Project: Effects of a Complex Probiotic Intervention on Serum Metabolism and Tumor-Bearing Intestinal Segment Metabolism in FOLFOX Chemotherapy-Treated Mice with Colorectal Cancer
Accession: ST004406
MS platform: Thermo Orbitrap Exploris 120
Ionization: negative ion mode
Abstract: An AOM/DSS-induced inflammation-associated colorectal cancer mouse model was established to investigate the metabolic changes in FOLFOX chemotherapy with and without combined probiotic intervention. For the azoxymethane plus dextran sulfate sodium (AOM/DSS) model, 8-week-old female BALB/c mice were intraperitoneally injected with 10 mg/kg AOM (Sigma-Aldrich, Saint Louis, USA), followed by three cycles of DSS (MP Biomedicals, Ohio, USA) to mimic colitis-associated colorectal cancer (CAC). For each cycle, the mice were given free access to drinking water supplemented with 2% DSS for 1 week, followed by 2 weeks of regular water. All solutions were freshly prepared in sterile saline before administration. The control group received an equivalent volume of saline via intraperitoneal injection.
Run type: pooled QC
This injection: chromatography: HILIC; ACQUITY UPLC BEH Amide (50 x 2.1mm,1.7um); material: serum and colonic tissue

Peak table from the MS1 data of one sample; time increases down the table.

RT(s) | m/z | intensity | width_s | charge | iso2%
202 | 1073.927 | 8.9e5 | 3 | - | -
202 | 141.003 | 8.0e5 | 8 | - | -
202 | 389.999 | 7.3e5 | 5 | - | -
202 | 1062.450 | 7.1e5 | 5 | - | -
202 | 1155.930 | 6.7e5 | 3 | - | -
202 | 811.976 | 6.2e5 | 3 | - | -
202 | 980.448 | 6.0e5 | 3 | - | -
202 | 1021.448 | 5.9e5 | 3 | - | -
202 | 1048.959 | 5.0e5 | 3 | - | -
202 | 595.489 | 4.6e5 | 8 | - | -
202 | 124.001 | 3.1e5 | 9 | - | -
203 | 532.981 | 1.8e6 | 7 | - | -
203 | 662.059 | 1.8e6 | 2 | - | -
203 | 856.941 | 1.6e6 | 3 | - | -
203 | 606.968 | 1.3e6 | 4 | 1 | -
203 | 647.969 | 1.3e6 | 4 | 2 | -
203 | 815.939 | 1.2e6 | 3 | 1 | -
203 | 884.952 | 1.1e6 | 4 | - | -
203 | 950.924 | 1.1e6 | 3 | 1 | -
203 | 966.956 | 9.9e5 | 5 | - | -
203 | 774.938 | 9.6e5 | 3 | - | -
203 | 991.926 | 9.5e5 | 3 | - | -
203 | 545.970 | 9.1e5 | 6 | - | -
203 | 802.951 | 8.4e5 | 4 | - | -
203 | 782.954 | 8.0e5 | 3 | - | -
203 | 700.951 | 7.8e5 | 3 | - | -
203 | 171.027 | 7.8e5 | 9 | - | -
203 | 909.922 | 7.4e5 | 3 | - | -
203 | 741.952 | 7.1e5 | 3 | - | -
203 | 722.458 | 6.9e5 | 3 | 2 | -
203 | 553.985 | 5.6e5 | 4 | - | -
203 | 857.444 | 5.6e5 | 3 | - | -
203 | 689.473 | 5.5e5 | 3 | - | -
203 | 1138.892 | 5.1e5 | 2 | - | -
203 | 681.456 | 4.4e5 | 3 | 2 | -
203 | 876.939 | 4.4e5 | 3 | - | -
203 | 337.235 | 2.7e5 | 5 | - | -
203 | 252.045 | 1.5e6 | 3 | - | -
203 | 598.952 | 1.0e6 | 6 | - | -
203 | 173.017 | 9.0e5 | 2 | - | -
203 | 868.922 | 7.9e5 | 5 | - | -
203 | 538.046 | 6.3e5 | 2 | - | -
203 | 456.043 | 6.1e5 | 3 | - | -
203 | 565.967 | 5.7e5 | 4 | - | -
203 | 733.938 | 5.6e5 | 4 | - | -
203 | 835.936 | 5.3e5 | 3 | - | -
203 | 522.015 | 5.1e5 | 3 | - | -
203 | 786.919 | 4.8e5 | 5 | - | -
203 | 827.921 | 4.4e5 | 2 | - | -
203 | 179.055 | 4.2e5 | 3 | - | -
203 | 659.949 | 4.2e5 | 4 | 2 | -
203 | 374.041 | 4.1e5 | 3 | - | -
203 | 720.947 | 4.1e5 | 5 | - | -
203 | 775.440 | 3.7e5 | 3 | - | -
203 | 620.049 | 3.2e5 | 2 | - | -
203 | 210.035 | 2.7e5 | 2 | - | -
203 | 103.040 | 2.6e5 | 10 | - | -
204 | 622.078 | 1.5e6 | 3 | - | -
204 | 646.039 | 1.5e6 | 3 | - | -
204 | 728.042 | 1.5e6 | 2 | - | -
204 | 480.055 | 1.3e6 | 3 | - | -
204 | 398.052 | 1.3e6 | 3 | - | -
204 | 562.057 | 1.1e6 | 2 | - | -
204 | 810.044 | 8.5e5 | 2 | - | -
204 | 564.037 | 8.4e5 | 3 | - | -
204 | 639.954 | 8.0e5 | 6 | - | -
204 | 119.016 | 5.8e5 | 3 | - | -
204 | 215.039 | 5.3e5 | 3 | - | -
204 | 692.935 | 4.4e5 | 5 | - | -
204 | 750.024 | 4.1e5 | 2 | - | -
204 | 663.496 | 3.3e5 | 3 | - | -
204 | 832.025 | 2.8e5 | 2 | - | -
204 | 974.884 | 2.2e5 | 2 | - | -
204 | 128.032 | 1.8e5 | 2 | - | -
205 | 234.046 | 1.2e6 | 3 | - | -
205 | 316.049 | 1.0e6 | 3 | - | -
205 | 152.043 | 7.6e5 | 3 | - | -
205 | 668.022 | 5.4e5 | 3 | - | -
205 | 101.024 | 5.2e5 | 16 | - | -
205 | 263.096 | 5.1e5 | 5 | - | -
205 | 651.934 | 3.5e5 | 4 | - | -
205 | 586.018 | 2.6e5 | 2 | - | -
205 | 112.051 | 2.6e5 | 4 | - | -
205 | 87.008 | 2.2e5 | 3 | - | -
205 | 140.976 | 1.3e5 | 3 | - | -
205 | 172.957 | 1.8e6 | 3 | - | -
205 | 450.978 | 1.3e6 | 7 | 1 | -
205 | 232.924 | 5.2e5 | 2 | - | -
205 | 618.949 | 3.6e5 | 5 | - | -
205 | 638.945 | 3.2e5 | 5 | - | -
205 | 557.951 | 2.9e5 | 3 | - | -
205 | 94.980 | 2.6e5 | 3 | - | -
205 | 892.884 | 2.1e5 | 3 | - | -
205 | 908.915 | 1.8e5 | 4 | - | -
205 | 232.978 | 1.7e5 | 3 | - | -
205 | 154.947 | 1.3e5 | 2 | - | -
205 | 129.019 | 1.3e5 | 3 | - | -
205 | 765.915 | 1.1e5 | 3 | - | -
205 | 143.034 | 9.5e4 | 11 | - | -
205 | 787.919 | 8.7e4 | 3 | - | -
205 | 658.972 | 8.1e4 | 3 | - | -
206 | 368.975 | 9.4e5 | 6 | - | -
206 | 516.950 | 5.7e5 | 5 | - | -
206 | 704.916 | 3.6e5 | 6 | - | -
206 | 101.980 | 3.0e5 | 5 | - | -
206 | 610.933 | 2.5e5 | 6 | - | -
206 | 577.947 | 2.3e5 | 6 | - | -
206 | 671.931 | 2.2e5 | 6 | - | -
206 | 112.985 | 1.9e5 | 3 | - | -
206 | 630.930 | 1.7e5 | 6 | - | -
206 | 810.881 | 1.7e5 | 5 | - | -
206 | 724.914 | 1.4e5 | 4 | - | -
206 | 115.003 | 1.2e5 | 2 | - | -
206 | 569.932 | 1.2e5 | 6 | - | -
206 | 182.988 | 1.1e5 | 8 | - | -
206 | 798.900 | 1.0e5 | 5 | - | -
206 | 933.885 | 8.8e4 | 3 | - | -
206 | 634.895 | 8.5e4 | 6 | - | -
206 | 1022.811 | 7.5e4 | 5 | - | -
206 | 187.108 | 6.4e4 | 3 | - | -
206 | 358.010 | 6.4e4 | 3 | - | -
207 | 217.002 | 6.7e5 | 27 | - | -
207 | 622.914 | 2.7e5 | 6 | - | -
207 | 347.032 | 1.7e5 | 2 | - | -
207 | 536.946 | 1.2e5 | 5 | - | -
207 | 548.927 | 7.1e4 | 4 | - | -
207 | 98.024 | 5.2e4 | 7 | - | -
207 | 875.843 | 5.1e4 | 4 | - | -
207 | 220.118 | 8.5e5 | 3 | - | -
207 | 286.973 | 5.6e5 | 6 | - | -
207 | 146.082 | 3.6e5 | 3 | - | -
207 | 434.947 | 3.5e5 | 6 | 1 | -
207 | 204.970 | 3.4e5 | 7 | - | -
207 | 352.944 | 2.7e5 | 6 | - | -
207 | 556.942 | 1.9e5 | 5 | - | -
207 | 728.877 | 1.7e5 | 6 | - | -
207 | 429.036 | 1.7e5 | 3 | - | -
207 | 183.027 | 1.4e5 | 3 | - | -
207 | 392.937 | 1.3e5 | 5 | - | -
207 | 540.911 | 1.3e5 | 5 | - | -
207 | 675.896 | 1.3e5 | 5 | - | -
207 | 769.878 | 1.2e5 | 5 | - | -
207 | 474.939 | 1.2e5 | 5 | - | -
207 | 646.875 | 1.1e5 | 5 | - | -
207 | 528.931 | 9.5e4 | 7 | - | -
207 | 695.893 | 8.8e4 | 5 | - | -
207 | 310.934 | 8.7e4 | 6 | - | -
207 | 834.842 | 8.5e4 | 5 | - | -
207 | 581.912 | 8.1e4 | 5 | - | -
207 | 100.985 | 7.9e4 | 7 | - | -
207 | 593.893 | 7.3e4 | 4 | - | -
207 | 916.844 | 6.7e4 | 4 | - | -
207 | 125.899 | 6.4e4 | 10 | - | -
207 | 262.954 | 6.2e4 | 10 | - | -
207 | 940.807 | 6.1e4 | 5 | - | -
207 | 344.957 | 5.4e4 | 13 | - | -
207 | 1046.770 | 4.4e4 | 6 | - | -
207 | 854.841 | 4.3e4 | 5 | - | -
207 | 717.398 | 4.1e4 | 6 | - | -
207 | 90.009 | 4.1e4 | 7 | - | -
207 | 495.944 | 2.8e4 | 6 | - | -
208 | 201.025 | 2.3e5 | 14 | - | -
208 | 270.941 | 1.6e5 | 6 | - | -
208 | 716.897 | 1.0e5 | 5 | - | -
208 | 662.906 | 9.0e4 | 5 | - | -
208 | 781.860 | 7.3e4 | 6 | - | -
208 | 822.860 | 6.3e4 | 6 | - | -
208 | 254.220 | 5.1e4 | 10 | - | -
208 | 760.854 | 5.1e4 | 4 | - | -
208 | 580.903 | 5.1e4 | 6 | - | -
208 | 188.939 | 5.0e4 | 5 | - | -
208 | 899.805 | 4.9e4 | 4 | - | -
208 | 850.873 | 4.7e4 | 3 | - | -
208 | 707.872 | 4.5e4 | 5 | - | -
208 | 887.825 | 4.3e4 | 6 | - | -
208 | 883.862 | 3.9e4 | 4 | - | -
208 | 686.868 | 3.1e4 | 4 | - | -
208 | 234.975 | 3.0e4 | 10 | - | -
209 | 171.065 | 8.2e4 | 2 | - | -
209 | 687.877 | 8.2e4 | 4 | - | -
209 | 752.840 | 7.1e4 | 4 | - | -
209 | 740.858 | 6.0e4 | 3 | - | -
209 | 981.806 | 5.2e4 | 5 | - | -
209 | 643.412 | 3.1e4 | 5 | - | -
209 | 216.087 | 7.8e4 | 3 | - | -
209 | 164.977 | 4.7e4 | 6 | - | -
209 | 99.008 | 3.9e4 | 6 | - | -
209 | 846.823 | 3.7e4 | 4 | - | -
209 | 199.170 | 3.6e4 | 7 | - | -
211 | 286.059 | 1.2e6 | 3 | - | -
211 | 239.076 | 3.8e5 | 3 | - | -
211 | 368.062 | 2.8e5 | 2 | - | -
211 | 146.973 | 3.2e4 | 4 | - | -
211 | 173.081 | 1.2e5 | 4 | - | -
211 | 173.092 | 9.7e4 | 5 | - | -
212 | 121.029 | 4.3e5 | 4 | - | -
212 | 249.996 | 3.5e5 | 4 | - | -
212 | 341.108 | 3.3e5 | 3 | - | -
212 | 404.103 | 1.4e5 | 3 | - | -
212 | 259.129 | 3.3e4 | 5 | - | -
213 | 290.019 | 9.8e5 | 3 | - | -
213 | 312.001 | 4.9e5 | 3 | - | -
214 | 393.083 | 4.8e4 | 4 | - | -
215 | 696.929 | 3.3e4 | 9 | - | -
215 | 215.092 | 2.8e4 | 2 | - | -
215 | 647.943 | 2.4e4 | 5 | - | -
215 | 429.992 | 2.3e4 | 11 | - | -
215 | 217.119 | 9.5e4 | 2 | - | -
215 | 162.939 | 3.6e4 | 13 | - | -
215 | 577.969 | 2.9e4 | 7 | - | -
216 | 224.023 | 3.3e5 | 2 | - | -
216 | 225.064 | 1.1e5 | 3 | - | -
216 | 299.100 | 8.9e4 | 3 | - | -
216 | 548.955 | 4.8e4 | 14 | - | -
216 | 147.962 | 4.2e4 | 17 | - | -
216 | 495.964 | 3.9e4 | 12 | - | -
216 | 654.920 | 2.5e4 | 9 | - | -
217 | 173.009 | 4.1e4 | 4 | - | -
217 | 466.953 | 3.6e4 | 15 | - | -
217 | 614.930 | 3.6e4 | 9 | - | -
217 | 146.972 | 2.7e4 | 4 | - | -
218 | 108.093 | 4.9e4 | 2 | - | -
218 | 159.066 | 4.2e4 | 5 | - | -
218 | 657.320 | 2.1e5 | 3 | - | -
218 | 458.188 | 2.8e4 | 4 | - | -
218 | 167.931 | 2.7e4 | 14 | - | -
219 | 203.028 | 2.7e5 | 16 | 1 | -
219 | 150.031 | 7.8e4 | 5 | - | -
219 | 661.040 | 7.8e4 | 6 | 1 | -
219 | 683.022 | 5.6e4 | 6 | - | -
219 | 601.019 | 4.9e4 | 6 | - | -
219 | 165.005 | 4.3e4 | 5 | - | -
219 | 743.043 | 3.8e4 | 6 | - | -
219 | 146.959 | 3.7e4 | 9 | - | -
219 | 345.068 | 2.8e4 | 3 | - | -
219 | 765.025 | 2.6e4 | 5 | - | -
219 | 706.982 | 2.3e4 | 5 | - | -
220 | 187.061 | 2.9e4 | 9 | - | -
220 | 445.130 | 2.8e4 | 10 | - | -
220 | 259.118 | 2.7e4 | 3 | - | -
220 | 595.010 | 2.6e4 | 5 | - | -
220 | 437.013 | 2.4e4 | 5 | - | -
221 | 115.003 | 5.3e5 | 2 | - | -
221 | 579.037 | 7.1e4 | 6 | 1 | -
221 | 371.042 | 4.2e4 | 8 | - | -
221 | 313.930 | 4.1e4 | 13 | - | -
221 | 497.035 | 4.1e4 | 6 | - | -
221 | 519.016 | 3.8e4 | 6 | - | -
221 | 453.044 | 2.5e4 | 5 | - | -
221 | 616.993 | 2.4e4 | 5 | - | -
222 | 267.072 | 7.0e4 | 4 | - | -
222 | 577.058 | 5.8e4 | 6 | - | -
222 | 637.079 | 2.7e4 | 5 | 1 | -
222 | 429.026 | 2.6e4 | 5 | - | -
222 | 289.039 | 2.3e4 | 5 | - | -
222 | 413.052 | 1.1e5 | 8 | - | -
222 | 495.055 | 9.4e4 | 6 | - | -
222 | 473.073 | 8.6e4 | 7 | - | -
222 | 391.070 | 8.3e4 | 7 | - | -
222 | 331.049 | 7.9e4 | 8 | - | -
222 | 477.118 | 6.5e4 | 4 | - | -
222 | 559.121 | 6.3e4 | 4 | - | -
222 | 555.076 | 5.7e4 | 6 | - | -
222 | 581.103 | 5.4e4 | 5 | - | -
222 | 395.115 | 5.2e4 | 4 | - | -
222 | 499.100 | 4.3e4 | 5 | - | -
222 | 747.087 | 4.1e4 | 5 | 1 | -
222 | 189.076 | 3.8e4 | 6 | - | -
222 | 665.084 | 3.7e4 | 5 | 1 | -
222 | 641.124 | 3.7e4 | 4 | - | -
222 | 417.097 | 3.2e4 | 4 | - | -
222 | 511.029 | 3.1e4 | 5 | - | -
222 | 663.105 | 2.9e4 | 5 | - | -
222 | 677.013 | 2.9e4 | 5 | - | -
222 | 645.171 | 2.4e4 | 6 | - | -
222 | 723.126 | 2.4e4 | 4 | - | -
223 | 249.046 | 9.7e4 | 7 | - | -
223 | 309.067 | 5.4e4 | 7 | - | -
223 | 563.166 | 3.2e4 | 3 | - | -
224 | 118.050 | 9.3e5 | 4 | 1 | -
224 | 227.064 | 2.9e5 | 11 | - | -
224 | 215.032 | 1.3e5 | 3 | - | -
224 | 487.176 | 7.1e4 | 5 | - | -
224 | 668.088 | 4.7e4 | 5 | - | -
224 | 246.013 | 3.1e4 | 6 | - | -
224 | 104.035 | 1.8e6 | 3 | 1 | -
224 | 298.113 | 8.9e5 | 3 | 1 | -
224 | 284.098 | 8.9e5 | 3 | 1 | -
224 | 127.051 | 6.4e5 | 3 | 1 | -
224 | 182.022 | 3.8e5 | 3 | - | -
224 | 135.029 | 3.0e5 | 4 | - | -
224 | 128.035 | 2.5e5 | 3 | - | -
224 | 195.050 | 2.2e5 | 4 | - | -
224 | 164.038 | 2.1e5 | 3 | - | -
224 | 154.062 | 1.7e5 | 3 | - | -
224 | 480.121 | 1.5e5 | 3 | - | -
224 | 146.059 | 1.5e5 | 3 | - | -
224 | 344.101 | 1.1e5 | 3 | - | -
224 | 304.235 | 1.0e5 | 24 | - | -
224 | 741.268 | 9.7e4 | 3 | - | -
224 | 241.216 | 9.0e4 | 24 | - | -
224 | 311.108 | 7.8e4 | 3 | - | -
224 | 115.040 | 7.6e4 | 4 | - | -
224 | 87.008 | 7.4e4 | 3 | - | -
224 | 566.170 | 7.4e4 | 3 | - | -
224 | 173.092 | 7.0e4 | 4 | - | -
224 | 202.071 | 6.7e4 | 5 | - | -
224 | 203.103 | 6.4e4 | 3 | - | -
224 | 200.032 | 6.0e4 | 3 | - | -
224 | 317.001 | 5.9e4 | 3 | - | -
224 | 102.056 | 5.7e4 | 5 | - | -
224 | 253.055 | 5.7e4 | 4 | - | -
224 | 189.087 | 5.4e4 | 3 | - | -
224 | 356.993 | 5.3e4 | 3 | - | -
224 | 420.101 | 5.1e4 | 4 | - | -
224 | 283.028 | 5.1e4 | 3 | - | -
224 | 648.172 | 4.7e4 | 3 | - | -
224 | 218.139 | 4.6e4 | 3 | - | -
224 | 105.019 | 4.3e4 | 3 | - | -
224 | 234.998 | 4.2e4 | 3 | - | -
224 | 85.029 | 4.2e4 | 4 | - | -
224 | 173.009 | 4.0e4 | 3 | - | -
224 | 189.066 | 4.0e4 | 3 | - | -
224 | 142.998 | 3.7e4 | 4 | - | -
224 | 133.106 | 3.7e4 | 4 | - | -
224 | 220.178 | 3.2e4 | 7 | - | -
224 | 245.113 | 3.0e4 | 5 | - | -
224 | 160.061 | 3.0e4 | 6 | - | -
224 | 191.055 | 2.9e4 | 4 | - | -
224 | 303.050 | 2.8e4 | 4 | - | -
224 | 188.103 | 2.7e4 | 4 | - | -
224 | 122.024 | 2.7e4 | 5 | - | -
224 | 352.212 | 2.3e4 | 7 | - | -
225 | 89.024 | 1.4e6 | 4 | 1 | -
225 | 171.006 | 1.1e6 | 3 | - | -
225 | 161.045 | 1.1e6 | 13 | 1 | -
225 | 318.095 | 1.1e6 | 3 | - | -
225 | 573.217 | 1.0e6 | 3 | - | -
225 | 73.029 | 9.4e5 | 3 | - | -
225 | 272.085 | 8.1e5 | 3 | 1 | -
225 | 256.094 | 7.8e5 | 3 | 1 | -
225 | 402.163 | 7.8e5 | 3 | 1 | -
225 | 302.100 | 7.0e5 | 3 | 1 | -
225 | 428.108 | 6.4e5 | 3 | - | -
225 | 210.053 | 5.7e5 | 3 | 1 | -
225 | 131.046 | 5.2e5 | 3 | - | -
225 | 99.008 | 5.1e5 | 3 | - | -
225 | 101.024 | 4.5e5 | 4 | - | -
225 | 253.008 | 4.1e5 | 3 | 1 | -
225 | 280.235 | 3.8e5 | 30 | - | -
225 | 319.089 | 3.8e5 | 3 | - | -
225 | 103.003 | 3.7e5 | 4 | - | -
225 | 398.119 | 3.6e5 | 3 | 1 | -
225 | 197.021 | 3.5e5 | 3 | - | -
225 | 286.101 | 3.5e5 | 3 | 1 | -
225 | 228.063 | 3.3e5 | 3 | - | -
225 | 595.199 | 2.6e5 | 3 | - | -
225 | 187.108 | 2.5e5 | 3 | - | -
225 | 167.043 | 2.4e5 | 7 | - | -
225 | 103.040 | 2.1e5 | 5 | - | -
225 | 77.054 | 2.1e5 | 2 | - | -
225 | 374.121 | 2.0e5 | 2 | - | -
225 | 74.024 | 1.9e5 | 3 | - | -
225 | 123.902 | 1.7e5 | 4 | - | -
225 | 659.265 | 1.6e5 | 3 | - | -
225 | 192.987 | 1.4e5 | 3 | - | -
225 | 88.040 | 1.4e5 | 4 | - | -
225 | 285.069 | 1.4e5 | 3 | - | -
225 | 274.990 | 1.2e5 | 3 | - | -
225 | 113.024 | 1.2e5 | 4 | - | -
225 | 112.985 | 1.1e5 | 4 | - | -
225 | 677.202 | 1.1e5 | 3 | - | -
225 | 257.042 | 1.1e5 | 3 | - | -
225 | 399.003 | 1.0e5 | 4 | - | -
225 | 78.959 | 9.9e4 | 3 | - | -
225 | 245.074 | 9.8e4 | 3 | - | -
225 | 133.014 | 9.5e4 | 4 | - | -
225 | 339.056 | 9.4e4 | 3 | - | -
225 | 114.056 | 9.3e4 | 4 | - | -
225 | 120.038 | 8.7e4 | 3 | - | -
225 | 165.040 | 8.7e4 | 4 | - | -
225 | 484.166 | 8.6e4 | 3 | - | -
225 | 102.027 | 8.2e4 | 3 | - | -
225 | 94.980 | 8.0e4 | 4 | - | -
225 | 679.180 | 8.0e4 | 3 | - | -
225 | 236.104 | 7.7e4 | 5 | - | -
225 | 279.024 | 7.6e4 | 3 | - | -
225 | 78.957 | 7.2e4 | 3 | - | -
225 | 305.248 | 6.5e4 | 6 | 1 | -
225 | 257.239 | 6.5e4 | 9 | - | -
225 | 147.029 | 6.5e4 | 4 | - | -
225 | 338.097 | 6.4e4 | 3 | - | -
225 | 98.024 | 6.1e4 | 4 | - | -
225 | 682.810 | 6.0e4 | 3 | - | -
225 | 269.211 | 6.0e4 | 6 | - | -
225 | 388.148 | 5.8e4 | 3 | - | -
225 | 375.152 | 5.5e4 | 3 | - | -
225 | 113.035 | 5.4e4 | 3 | - | -
225 | 109.040 | 5.3e4 | 3 | - | -
225 | 221.154 | 5.2e4 | 5 | - | -
